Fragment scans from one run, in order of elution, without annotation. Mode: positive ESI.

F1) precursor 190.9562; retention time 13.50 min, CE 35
strong (> 10 %) at m/z 117.0743, 190.9564.
weak (≤ 10 %) at m/z 72.9162, 75.9297, 78.0335, 92.1236, 132.1375, 136.0964, 148.1123.

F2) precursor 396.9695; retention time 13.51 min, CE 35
strong (> 10 %) at m/z 59.0611, 75.9213, 91.1239, 192.9894, 211.0001, 216.0060, 218.9327, 218.9777, 218.9899, 234.0157, 239.0209, 253.1822, 266.8753, 267.3285, 271.7800, 303.7313, 326.8867, 370.8982.

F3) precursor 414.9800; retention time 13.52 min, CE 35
strong (> 10 %) at m/z 53.0845, 72.9281, 81.9997, 100.0092, 119.0859, 146.9411, 251.9808.

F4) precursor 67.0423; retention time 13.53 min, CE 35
strong (> 10 %) at m/z 52.3766, 54.4405, 55.6394.

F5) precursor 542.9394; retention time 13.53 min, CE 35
strong (> 10 %) at m/z 66.9077, 75.0640, 85.0249, 129.8769, 210.8432, 217.8307, 250.9795, 271.0605, 271.3286, 273.9966, 276.1632, 279.9307, 291.9601, 323.2605, 446.8869.

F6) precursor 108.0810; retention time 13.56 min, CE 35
strong (> 10 %) at m/z 108.0811.
weak (≤ 10 %) at m/z 56.0330, 56.5027, 57.4858, 59.5132, 69.5482, 69.6451, 69.8604, 72.7879, 77.6921.

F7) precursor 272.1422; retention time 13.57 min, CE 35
strong (> 10 %) at m/z 55.9868, 127.9929, 129.0181, 134.9441, 138.9043, 162.8660, 216.8286, 266.9226, 266.9565.

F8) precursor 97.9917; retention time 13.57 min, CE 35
strong (> 10 %) at m/z 56.9655.

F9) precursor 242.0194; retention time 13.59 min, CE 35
strong (> 10 %) at m/z 194.9867, 195.9877, 212.9975, 213.9982, 218.9664, 219.0035, 237.0143.
weak (≤ 10 %) at m/z 77.9003, 174.9925, 180.1753, 193.9911, 195.9618, 210.9648, 212.0012, 220.9821, 236.0144, 242.0202.

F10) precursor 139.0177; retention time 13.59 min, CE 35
strong (> 10 %) at m/z 56.9655, 97.9917, 116.0022, 134.0127.
weak (≤ 10 %) at m/z 79.9871.

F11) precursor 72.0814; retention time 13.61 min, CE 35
strong (> 10 %) at m/z 55.0550, 72.0814.
weak (≤ 10 %) at m/z 56.0502, 57.0580.

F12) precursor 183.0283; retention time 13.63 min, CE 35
strong (> 10 %) at m/z 136.9963, 155.0068, 160.0122, 178.0227.
weak (≤ 10 %) at m/z 110.0716, 118.9861, 134.9990, 135.9997, 153.0094, 154.0101, 166.1339, 183.0282.

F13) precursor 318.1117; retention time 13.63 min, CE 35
strong (> 10 %) at m/z 219.0173, 230.0329, 248.0435, 254.0331, 270.0644, 272.0438, 272.0796, 288.0747, 290.0905, 295.0957, 313.1064, 318.1114.
weak (≤ 10 %) at m/z 146.0662, 201.0066, 268.0488, 271.0589, 286.0589, 293.0791.

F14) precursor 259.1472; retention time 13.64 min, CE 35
strong (> 10 %) at m/z 209.9675, 212.9598, 212.9761, 220.2283, 220.2399, 235.9922.
weak (≤ 10 %) at m/z 61.8908, 62.9624, 69.9417, 72.8786, 118.0059, 158.9251, 195.8159, 197.9649, 204.1351, 217.1582.

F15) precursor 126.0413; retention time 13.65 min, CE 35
strong (> 10 %) at m/z 64.8866, 72.9580, 101.0254, 102.0223, 103.0255, 109.0052, 118.0353, 119.0356, 120.0143, 120.0328, 121.0150, 121.0358.

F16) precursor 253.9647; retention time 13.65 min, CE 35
strong (> 10 %) at m/z 212.9383, 230.9486, 248.9467, 253.9648.
weak (≤ 10 %) at m/z 81.9619, 139.9551, 196.9042.

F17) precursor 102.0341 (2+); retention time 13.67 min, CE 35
strong (> 10 %) at m/z 56.9655, 60.9584, 67.5105, 74.0606, 74.0971, 76.5157, 79.0184, 88.0236.
weak (≤ 10 %) at m/z 58.0659, 59.0611, 69.7552, 70.0132, 83.0093, 84.0812, 90.5263, 97.0081, 99.5314, 103.6008.

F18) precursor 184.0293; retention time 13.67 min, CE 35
strong (> 10 %) at m/z 86.0969, 117.0511, 118.0351, 119.9875, 125.0000, 135.0616, 136.0455, 136.9964, 137.9974, 143.0302, 155.0069, 156.0077, 161.0134, 161.0407, 178.0230, 179.0238, 179.0512.
weak (≤ 10 %) at m/z 184.0296.

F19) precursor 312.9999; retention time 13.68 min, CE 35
strong (> 10 %) at m/z 91.0549, 134.9990, 149.0235, 153.0095, 158.0150, 170.8744, 176.0253, 181.0311, 199.0418, 218.8990, 247.8806, 263.7335, 271.9300, 286.9067, 289.9257, 289.9406, 304.9172, 307.9379.

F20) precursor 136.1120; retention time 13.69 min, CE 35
strong (> 10 %) at m/z 136.1120.
weak (≤ 10 %) at m/z 121.0888.

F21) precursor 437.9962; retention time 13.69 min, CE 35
strong (> 10 %) at m/z 61.8995, 69.9125, 72.9500, 106.9815, 159.1502, 215.1757, 251.9806, 274.9593, 282.9998, 300.9395, 362.3726.
weak (≤ 10 %) at m/z 53.0819, 67.0905, 69.9602, 79.0005, 114.9440, 140.0658, 167.9422.

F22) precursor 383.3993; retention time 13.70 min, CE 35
strong (> 10 %) at m/z 73.0524, 214.1349, 248.9464, 266.9571, 290.9235, 307.9377, 308.9344.
weak (≤ 10 %) at m/z 95.0822, 203.1387, 349.3240.

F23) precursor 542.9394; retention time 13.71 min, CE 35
strong (> 10 %) at m/z 114.1014, 150.0639, 174.8772, 222.0554, 222.0671, 250.9809, 291.9614, 378.3637, 379.0633.

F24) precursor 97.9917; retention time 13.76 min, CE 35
strong (> 10 %) at m/z 56.9655.

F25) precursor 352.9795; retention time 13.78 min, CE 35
strong (> 10 %) at m/z 56.9518, 67.0098, 75.9597, 96.0706, 139.1522, 142.9881, 154.9698, 162.1362, 192.9894, 210.9998, 215.8326, 215.8460, 216.0055, 234.0159, 239.0211, 260.1365, 326.8840, 344.2206.

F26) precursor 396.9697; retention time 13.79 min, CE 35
strong (> 10 %) at m/z 87.8936, 91.0402, 96.0711, 192.9893, 211.0005, 216.0052, 234.0161, 239.0217, 326.8871, 342.2381, 370.8989, 380.4405.

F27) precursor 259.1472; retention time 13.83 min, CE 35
strong (> 10 %) at m/z 209.9675, 212.9607, 212.9762, 215.9882, 217.1589, 230.9868, 235.9921.
weak (≤ 10 %) at m/z 128.1147.

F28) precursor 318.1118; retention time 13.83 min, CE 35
strong (> 10 %) at m/z 219.0169, 230.0334, 248.0437, 254.0331, 270.0644, 272.0440, 272.0798, 288.0749, 290.0905, 295.0959, 313.1065, 318.1117.
weak (≤ 10 %) at m/z 128.0558, 146.0664, 201.0070, 268.0486, 286.0598, 293.0808.

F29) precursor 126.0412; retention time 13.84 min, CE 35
strong (> 10 %) at m/z 72.8919, 76.0183, 76.0474, 85.0514, 101.0256, 102.0222, 103.0193, 103.0256, 104.0054, 109.0054, 119.0358, 120.0142, 120.0328, 121.0151, 121.0360, 121.9727.

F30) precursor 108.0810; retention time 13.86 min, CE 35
strong (> 10 %) at m/z 108.0812.
weak (≤ 10 %) at m/z 53.9702, 63.9961, 72.8765, 72.9015.

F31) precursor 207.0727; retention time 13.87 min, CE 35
strong (> 10 %) at m/z 100.0247, 100.8969, 118.0350, 120.0145, 139.9937, 143.0302, 161.0405, 164.1088, 170.0451, 184.0426, 192.1456, 198.9707.

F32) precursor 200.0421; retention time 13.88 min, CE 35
strong (> 10 %) at m/z 74.0969, 134.9638, 134.9989, 135.9997, 150.9763, 151.9773, 152.9740, 153.0094, 154.0104, 159.0162, 168.9873, 176.0253, 176.9514, 177.0263, 194.8797, 194.9869, 200.0425.
weak (≤ 10 %) at m/z 54.0489.

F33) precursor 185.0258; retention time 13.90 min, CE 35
strong (> 10 %) at m/z 138.9940, 155.0070, 156.0080, 157.0046, 162.0102, 180.0206.
weak (≤ 10 %) at m/z 52.0023, 61.9908, 76.0893, 87.0457, 137.9974, 142.0498.

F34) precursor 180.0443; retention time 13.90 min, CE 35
strong (> 10 %) at m/z 134.9988, 153.0094, 158.0148, 176.0253.
weak (≤ 10 %) at m/z 116.9884.

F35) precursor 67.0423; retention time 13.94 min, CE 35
strong (> 10 %) at m/z 55.4424, 67.0422.

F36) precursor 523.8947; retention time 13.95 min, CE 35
strong (> 10 %) at m/z 75.9646, 83.0048, 181.0431, 228.2146, 272.2122, 272.9611, 304.8466, 380.0009, 381.1004, 397.0180.

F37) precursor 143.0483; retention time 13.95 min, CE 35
strong (> 10 %) at m/z 60.9584, 69.9460, 69.9485, 69.9522, 73.0055, 100.1126, 102.0222, 118.0345, 119.9882, 120.0237, 120.0326, 136.0458, 137.9980.

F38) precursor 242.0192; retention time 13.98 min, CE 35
strong (> 10 %) at m/z 194.9871, 195.9877, 212.9978, 213.9982, 218.9661, 219.0035, 237.0139.
weak (≤ 10 %) at m/z 61.9639, 129.8444, 133.9666, 142.0094, 172.1167, 195.9619, 210.9640, 211.9994.

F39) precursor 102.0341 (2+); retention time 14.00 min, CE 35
strong (> 10 %) at m/z 56.9656, 60.9584, 67.5105, 74.0607, 74.0971, 76.5157, 79.0185, 88.0237.
weak (≤ 10 %) at m/z 53.1318, 58.0659, 66.9003, 78.9689, 90.5263, 97.0081, 99.5315, 110.2862, 123.6664, 202.7621.

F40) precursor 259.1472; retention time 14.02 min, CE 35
strong (> 10 %) at m/z 158.9297, 194.9506, 209.9679, 212.9611, 212.9760, 230.9861, 231.1736, 235.9920.
weak (≤ 10 %) at m/z 66.9967, 72.8998, 97.9099, 153.0040, 181.8282.

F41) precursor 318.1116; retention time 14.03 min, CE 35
strong (> 10 %) at m/z 219.0171, 230.0328, 248.0436, 254.0328, 268.0488, 270.0641, 272.0434, 272.0803, 288.0750, 290.0902, 295.0957, 313.1064, 318.1111.
weak (≤ 10 %) at m/z 128.0559, 146.0660, 201.0064, 277.0846, 286.0594.

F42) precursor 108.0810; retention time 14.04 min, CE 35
strong (> 10 %) at m/z 108.0811.
weak (≤ 10 %) at m/z 59.9162, 72.9534.

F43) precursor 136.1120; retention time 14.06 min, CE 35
strong (> 10 %) at m/z 136.1121.
weak (≤ 10 %) at m/z 121.0888.

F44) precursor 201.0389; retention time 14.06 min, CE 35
strong (> 10 %) at m/z 134.9987, 136.9586, 136.9964, 153.0094, 154.9630, 154.9693, 155.0063, 156.8378, 160.0120, 172.9728, 172.9801, 173.9363, 176.0255, 178.0045, 178.0228, 195.9882, 196.0129, 201.0388.

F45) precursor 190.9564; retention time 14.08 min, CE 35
strong (> 10 %) at m/z 190.9563.
weak (≤ 10 %) at m/z 63.9361, 80.0856, 108.9046, 117.0743, 119.9836, 148.1119, 166.1496, 184.9255.

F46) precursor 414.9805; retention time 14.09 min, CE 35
strong (> 10 %) at m/z 88.0115, 119.0857, 142.0826, 159.0813, 204.8607, 220.1811, 225.9135, 250.9799, 251.9807, 264.9781, 272.0371, 274.9964, 276.1970, 306.8851, 319.2144, 344.8846, 409.8172.

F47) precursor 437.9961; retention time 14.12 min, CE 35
strong (> 10 %) at m/z 71.0920, 76.0495, 116.0395, 149.9386, 178.1897, 182.0140, 196.9783, 239.1495, 274.9598, 289.0917, 291.9780, 309.9878, 385.8748.

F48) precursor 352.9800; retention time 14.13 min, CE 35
strong (> 10 %) at m/z 82.8924, 88.9062, 100.0145, 129.1159, 150.1271, 192.9896, 210.9998, 216.0053, 234.0162, 239.0222, 257.0326, 326.8863, 346.0586.

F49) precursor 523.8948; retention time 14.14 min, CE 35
strong (> 10 %) at m/z 69.0767, 76.0216, 124.0787, 133.8376, 140.1413, 142.1456, 159.1585, 206.0795, 246.1724, 272.9611, 386.8957, 458.2481.

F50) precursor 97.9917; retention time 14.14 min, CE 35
strong (> 10 %) at m/z 56.9655.

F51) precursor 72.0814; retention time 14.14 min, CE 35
strong (> 10 %) at m/z 55.0550, 72.0814.
weak (≤ 10 %) at m/z 57.0581.

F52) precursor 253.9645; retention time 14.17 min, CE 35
strong (> 10 %) at m/z 212.9382, 230.9488, 248.9469, 253.9645.
weak (≤ 10 %) at m/z 52.9098, 195.9580, 226.9756.

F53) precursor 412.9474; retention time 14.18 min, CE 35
strong (> 10 %) at m/z 62.0417, 67.0607, 119.1229, 135.0748, 171.1599, 190.9561, 208.9668, 220.0347, 234.9662, 252.9781, 272.9636, 275.9938, 278.9589, 293.9580, 337.1589, 373.9492, 377.0940, 379.6987.

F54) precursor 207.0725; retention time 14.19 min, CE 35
strong (> 10 %) at m/z 53.0312, 59.9802, 70.0070, 96.9256, 100.0248, 115.9243, 118.0350, 143.0300, 161.0409, 180.9602, 198.9709.

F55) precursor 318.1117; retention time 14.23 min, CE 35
strong (> 10 %) at m/z 230.0330, 248.0436, 254.0330, 270.0642, 272.0435, 272.0797, 288.0746, 290.0903, 295.0958, 313.1064, 318.1112.
weak (≤ 10 %) at m/z 128.0558, 146.0661, 201.0066, 218.7704, 219.0176, 268.0485, 286.0598.

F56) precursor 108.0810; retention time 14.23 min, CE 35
strong (> 10 %) at m/z 108.0811.
weak (≤ 10 %) at m/z 69.9543, 89.9121, 106.0088.

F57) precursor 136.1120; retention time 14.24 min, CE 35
strong (> 10 %) at m/z 136.1121.
weak (≤ 10 %) at m/z 121.0891.

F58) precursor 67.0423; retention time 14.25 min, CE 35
strong (> 10 %) at m/z 51.2108, 56.8482, 58.0591, 67.0425.

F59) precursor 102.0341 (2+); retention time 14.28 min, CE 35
strong (> 10 %) at m/z 56.9656, 60.9584, 67.5106, 74.0607, 74.0971, 76.5158, 79.0185, 88.0236.
weak (≤ 10 %) at m/z 58.0659, 67.1059, 69.9059, 70.0132, 72.0813, 72.9124, 78.9689, 90.5264, 97.0079, 145.2028.

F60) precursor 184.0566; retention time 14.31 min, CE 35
strong (> 10 %) at m/z 117.0511, 118.0350, 119.9878, 135.0615, 136.0456, 136.9964, 137.9974, 143.0304, 155.0067, 156.0078, 161.0135, 161.0407, 178.0231, 179.0238, 179.0512.
weak (≤ 10 %) at m/z 86.0970, 100.0247, 160.0123.

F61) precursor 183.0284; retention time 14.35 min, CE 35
strong (> 10 %) at m/z 136.9964, 155.0068, 160.0123, 178.0228.
weak (≤ 10 %) at m/z 110.0716, 118.9861, 134.9992, 135.9916, 135.9998, 153.0096, 154.0102, 166.1341, 183.0286.

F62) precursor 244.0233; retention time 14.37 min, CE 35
strong (> 10 %) at m/z 100.0247, 118.0352, 179.9810, 197.9918, 202.9972, 215.9562, 221.0078, 233.9667, 238.9350, 238.9723.
weak (≤ 10 %) at m/z 82.0143, 114.0916, 214.9554, 220.9246, 226.1798, 232.9659, 237.9712, 244.0236.

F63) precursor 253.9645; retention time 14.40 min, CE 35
strong (> 10 %) at m/z 156.1588, 212.9384, 230.9483, 248.9463, 253.9642.
weak (≤ 10 %) at m/z 53.9017, 59.9516, 126.8790.

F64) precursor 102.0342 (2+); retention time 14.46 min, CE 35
strong (> 10 %) at m/z 56.9656, 58.0658, 60.9584, 67.5106, 74.0607, 74.0971, 76.5158, 79.0185, 88.0236, 97.0080.
weak (≤ 10 %) at m/z 70.0132, 70.3058, 73.3289, 73.3556, 84.0813, 86.7077, 90.5263, 114.8216.

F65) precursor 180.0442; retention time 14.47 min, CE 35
strong (> 10 %) at m/z 56.9655, 97.9918, 100.0248, 116.0021, 118.0351, 134.0125, 152.0229, 157.0285.
weak (≤ 10 %) at m/z 57.0706, 72.9256, 82.0145, 123.0406, 136.0457, 139.0179, 141.0509, 153.0095, 174.9387, 174.9757.

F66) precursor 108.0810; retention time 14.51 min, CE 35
strong (> 10 %) at m/z 108.0811.
weak (≤ 10 %) at m/z 52.0509, 86.9167, 87.0348.

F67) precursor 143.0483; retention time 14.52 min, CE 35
strong (> 10 %) at m/z 72.0815, 95.0496, 100.1125, 108.0242, 120.0237, 120.0325, 122.8453, 137.9977, 139.1542.

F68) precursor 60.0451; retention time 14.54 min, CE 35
strong (> 10 %) at m/z 60.0451, 60.0582, 60.0645.

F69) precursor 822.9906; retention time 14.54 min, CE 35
strong (> 10 %) at m/z 133.0278, 230.9951, 248.0216, 345.9891, 363.0154, 478.0101.
weak (≤ 10 %) at m/z 70.0334, 122.8823, 296.7247, 305.6814, 460.9796, 530.5566, 548.3676, 593.0024.

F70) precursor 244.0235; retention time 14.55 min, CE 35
strong (> 10 %) at m/z 82.0144, 100.0248, 118.0352, 179.9812, 197.9918, 202.9973, 221.0078.

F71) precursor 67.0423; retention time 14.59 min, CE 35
strong (> 10 %) at m/z 51.6195, 51.6349, 57.6013, 59.9274, 62.2984.

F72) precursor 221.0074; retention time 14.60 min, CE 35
strong (> 10 %) at m/z 100.0247, 118.0351, 136.0455, 174.9386, 179.9810, 192.9491, 197.9917, 214.1945, 216.0022, 221.0076.
weak (≤ 10 %) at m/z 56.9655, 82.0144, 141.0509, 162.0993, 174.9465, 197.9547, 202.9968, 215.9651.

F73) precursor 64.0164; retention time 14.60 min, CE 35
strong (> 10 %) at m/z 53.9147, 54.3130, 61.8302.

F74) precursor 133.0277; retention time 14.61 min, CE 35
strong (> 10 %) at m/z 51.5449, 56.2578, 60.0526, 62.4297, 70.5625, 73.4839, 76.6946, 112.7379, 124.5855.

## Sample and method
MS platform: Q Exactive
Setting: Puget Sound seawater, 8 m depth, summer
Time: 0 hours
Treatment: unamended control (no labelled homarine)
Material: marine particulate matter on filter
Latitude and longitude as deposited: 48.15 N, 123.01 W
Method: HILIC positive mode DDA
Dataset: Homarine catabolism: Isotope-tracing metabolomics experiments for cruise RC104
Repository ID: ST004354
